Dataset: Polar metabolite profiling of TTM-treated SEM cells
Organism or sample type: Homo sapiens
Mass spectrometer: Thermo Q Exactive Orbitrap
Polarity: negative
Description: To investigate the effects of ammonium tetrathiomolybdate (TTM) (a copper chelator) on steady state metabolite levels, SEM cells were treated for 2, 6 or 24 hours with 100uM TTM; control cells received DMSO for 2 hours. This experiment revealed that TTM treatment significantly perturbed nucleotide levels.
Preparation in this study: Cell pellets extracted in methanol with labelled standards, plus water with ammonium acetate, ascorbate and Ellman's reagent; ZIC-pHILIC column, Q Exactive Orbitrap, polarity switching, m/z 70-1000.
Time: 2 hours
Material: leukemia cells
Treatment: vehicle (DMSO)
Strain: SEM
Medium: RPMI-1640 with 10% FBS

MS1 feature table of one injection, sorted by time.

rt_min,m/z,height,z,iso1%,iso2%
9.74,110.991,3.3e5,-,-,-
9.76,334.048,2.8e6,-,-,-
9.76,363.037,2.4e6,1,12,-
9.76,257.981,1.8e6,-,-,-
9.76,447.058,1.1e6,-,-,-
9.76,251.024,8.0e5,-,-,-
9.76,407.063,7.7e5,-,-,-
9.76,259.984,7.2e5,-,-,-
9.76,362.041,5.7e5,-,-,-
9.76,394.992,5.0e5,-,-,-
9.76,203.044,4.7e5,-,-,-
9.76,435.058,4.3e5,-,-,-
9.76,399.057,3.9e5,-,-,-
9.76,178.992,3.1e5,-,-,-
9.76,422.003,3.0e5,-,-,-
9.76,361.057,2.8e5,-,-,-
9.76,717.065,2.8e5,-,-,-
9.76,235.170,2.6e5,-,-,-
9.78,332.062,1.1e6,-,-,-
9.78,465.069,1.1e6,-,-,-
9.78,193.023,5.2e5,-,-,-
9.78,122.024,4.5e5,-,-,-
9.78,477.068,3.9e5,-,-,-
9.78,412.033,3.5e5,-,-,-
9.78,393.048,3.0e5,-,-,-
9.80,390.036,1.2e6,-,-,-
9.80,213.001,8.9e5,-,-,-
9.80,362.053,8.8e5,-,-,-
9.80,502.980,5.2e5,-,-,-
9.80,332.031,3.5e5,-,-,-
9.80,217.016,3.2e5,-,-,-
9.80,354.046,3.0e5,-,-,-
9.80,463.053,3.0e5,-,-,-
9.82,425.003,2.1e6,1,16,-
9.82,566.113,1.0e6,-,-,-
9.82,398.053,8.4e5,-,-,-
9.82,461.074,6.9e5,-,-,-
9.82,72.993,6.6e5,-,-,-
9.82,176.056,5.9e5,-,-,-
9.82,464.072,3.2e5,-,-,-
9.82,193.007,2.6e5,-,-,-
9.82,489.068,2.0e5,-,-,-
9.84,171.006,2.9e6,-,-,-
9.84,405.028,2.0e6,1,16,-
9.84,374.086,1.3e6,-,-,-
9.84,294.993,5.2e5,-,-,-
9.84,237.004,4.2e5,-,-,-
9.84,290.945,2.5e5,-,-,-
9.86,319.030,1.7e6,-,-,-
9.86,230.030,1.6e6,-,-,-
9.86,363.073,1.4e6,-,-,-
9.86,118.998,1.1e6,-,-,-
9.86,181.014,8.5e5,-,-,-
9.86,126.019,6.1e5,-,-,-
9.86,144.030,5.4e5,-,-,-
9.86,427.025,5.0e5,-,-,-
9.86,77.013,4.8e5,-,-,-
9.86,383.047,4.6e5,-,-,-
9.86,273.072,4.4e5,-,-,-
9.86,203.056,4.0e5,-,-,-
9.86,415.070,3.7e5,-,-,-
9.86,116.983,3.2e5,-,-,-
9.88,309.063,3.2e6,-,-,-
9.88,185.009,2.1e6,-,-,-
9.88,257.981,1.6e6,-,-,-
9.88,305.071,5.7e5,-,-,-
9.88,189.004,3.7e5,-,-,-
9.88,98.967,3.1e5,-,-,-
9.88,588.095,3.0e5,-,-,-
9.88,341.109,2.7e5,-,-,-
9.88,487.099,2.1e5,-,-,-
9.90,308.079,9.9e5,-,-,-
9.90,469.083,4.9e5,-,-,-
9.92,125.024,2.7e6,-,-,-
9.92,168.030,1.0e6,-,-,-
9.92,290.059,3.9e5,-,-,-
9.92,96.009,3.6e5,-,-,-
9.92,312.072,2.3e5,-,-,-
9.92,185.082,2.0e5,-,-,-
9.94,439.109,3.4e6,1,19,-
9.94,119.035,1.7e6,-,-,-
9.94,414.067,1.6e6,-,-,-
9.94,357.046,1.5e6,1,21,-
9.94,285.025,1.1e6,-,-,-
9.94,248.077,1.0e6,-,-,-
9.94,88.040,6.6e5,-,-,-
9.94,338.089,6.5e5,-,-,-
9.94,481.039,5.8e5,-,-,-
9.94,469.119,5.7e5,-,-,-
9.94,116.035,4.2e5,-,-,-
9.94,123.045,3.0e5,-,-,-
9.94,418.099,2.6e5,-,-,-
9.94,249.050,2.0e5,-,-,-
9.95,223.045,3.3e6,1,9,-
9.95,204.051,1.3e6,-,-,-
9.95,111.045,6.8e5,-,-,-
9.95,209.009,2.8e5,-,-,-
9.95,164.063,2.5e5,-,-,-
9.97,329.051,1.6e6,1,16,-
9.97,375.074,1.1e6,-,-,-
9.97,218.067,8.5e5,-,-,-
9.97,160.025,8.4e5,-,-,-
9.97,201.981,3.1e5,-,-,-
9.97,325.067,2.8e5,-,-,-
9.97,141.056,2.7e5,-,-,-
9.99,228.015,6.1e5,-,-,-
9.99,381.542,3.1e5,-,-,-
10.01,302.533,1.1e6,-,-,-
10.01,442.120,7.9e5,-,-,-
10.01,336.109,4.5e5,-,-,-
10.01,294.082,4.1e5,-,-,-
10.01,390.104,3.8e5,-,-,-
10.01,378.065,3.7e5,-,-,-
10.01,375.092,3.2e5,-,-,-
10.01,404.083,2.7e5,-,-,-
10.01,394.070,2.6e5,-,-,-
10.01,203.067,2.4e5,-,-,-
10.01,90.028,2.3e5,-,-,-
10.03,264.072,3.5e6,1,12,-
10.03,222.061,3.2e6,1,7,-
10.03,256.046,1.4e6,-,-,-
10.03,423.078,1.3e6,1,18,-
10.03,220.046,8.9e5,-,-,-
10.03,145.050,7.7e5,-,-,-
10.03,347.122,6.6e5,-,-,-
10.03,284.041,6.5e5,-,-,-
10.03,186.038,6.4e5,-,-,-
10.03,613.142,4.1e5,-,-,-
10.03,406.099,3.2e5,-,-,-
10.03,236.049,2.9e5,-,-,-
10.03,347.043,2.5e5,-,-,-
10.03,103.040,2.4e5,-,-,-
10.03,383.083,2.1e5,-,-,-
10.05,287.040,2.1e6,-,-,-
10.05,337.105,1.4e6,-,-,-
10.05,98.025,5.2e5,-,-,-
10.05,164.051,3.8e5,-,-,-
10.05,453.088,3.6e5,-,-,-
10.05,157.050,3.3e5,-,-,-
10.05,431.082,2.8e5,-,-,-
10.05,421.062,2.4e5,-,-,-
10.05,318.046,2.3e5,-,-,-
10.05,369.046,2.1e5,-,-,-
10.07,290.051,1.8e6,-,-,-
10.07,336.074,1.4e6,-,-,-
10.07,303.035,1.1e6,-,-,-
10.07,73.029,6.9e5,-,-,-
10.07,185.045,5.9e5,-,-,-
10.07,202.072,5.0e5,-,-,-
10.07,163.018,4.9e5,-,-,-
10.07,225.040,4.4e5,-,-,-
10.07,218.030,3.8e5,-,-,-
10.07,435.095,2.9e5,-,-,-
10.07,109.029,2.8e5,-,-,-
10.07,130.022,2.7e5,-,-,-
10.07,151.040,2.4e5,-,-,-
10.07,339.036,2.3e5,-,-,-
10.07,240.014,2.2e5,-,-,-
10.07,340.067,2.1e5,-,-,-
10.07,411.078,2.1e5,-,-,-
10.09,268.030,4.7e5,-,-,-
10.09,428.064,3.7e5,-,-,-
10.09,191.056,3.6e5,-,-,-
10.09,447.077,3.5e5,-,-,-
10.09,258.038,3.2e5,-,-,-
10.09,136.040,3.1e5,-,-,-
10.09,329.120,2.5e5,-,-,-
10.11,351.102,8.2e5,-,-,-
10.11,386.073,5.0e5,-,-,-
10.11,163.032,4.9e5,-,-,-
10.11,348.056,4.9e5,-,-,-
10.11,232.018,4.1e5,-,-,-
10.11,183.012,3.8e5,-,-,-
10.11,336.093,3.5e5,-,-,-
10.11,438.125,3.0e5,-,-,-
10.11,195.030,2.8e5,-,-,-
10.11,434.094,2.4e5,-,-,-
10.11,416.083,2.0e5,-,-,-
10.13,252.072,2.1e6,-,-,-
10.13,392.083,3.6e5,-,-,-
10.13,391.052,2.2e5,-,-,-
10.15,228.051,2.8e6,1,12,-
10.15,316.067,1.5e6,-,-,-
10.15,193.014,1.2e6,-,-,-
10.15,303.072,7.7e5,-,-,-
10.15,398.072,3.6e5,-,-,-
10.15,189.004,2.5e5,-,-,-
10.17,280.067,2.5e6,-,-,-
10.17,250.056,2.1e6,-,-,-
10.17,341.072,1.6e6,-,-,-
10.17,291.072,1.3e6,-,-,-
10.17,113.024,8.2e5,-,-,-
10.17,230.066,5.4e5,-,-,-
10.17,333.082,3.7e5,-,-,-
10.17,100.985,3.5e5,-,-,-
10.17,263.066,3.1e5,-,-,-
10.17,268.046,2.7e5,-,-,-
10.17,139.023,2.1e5,-,-,-
10.19,189.040,1.5e6,-,-,-
10.19,307.030,5.5e5,-,-,-
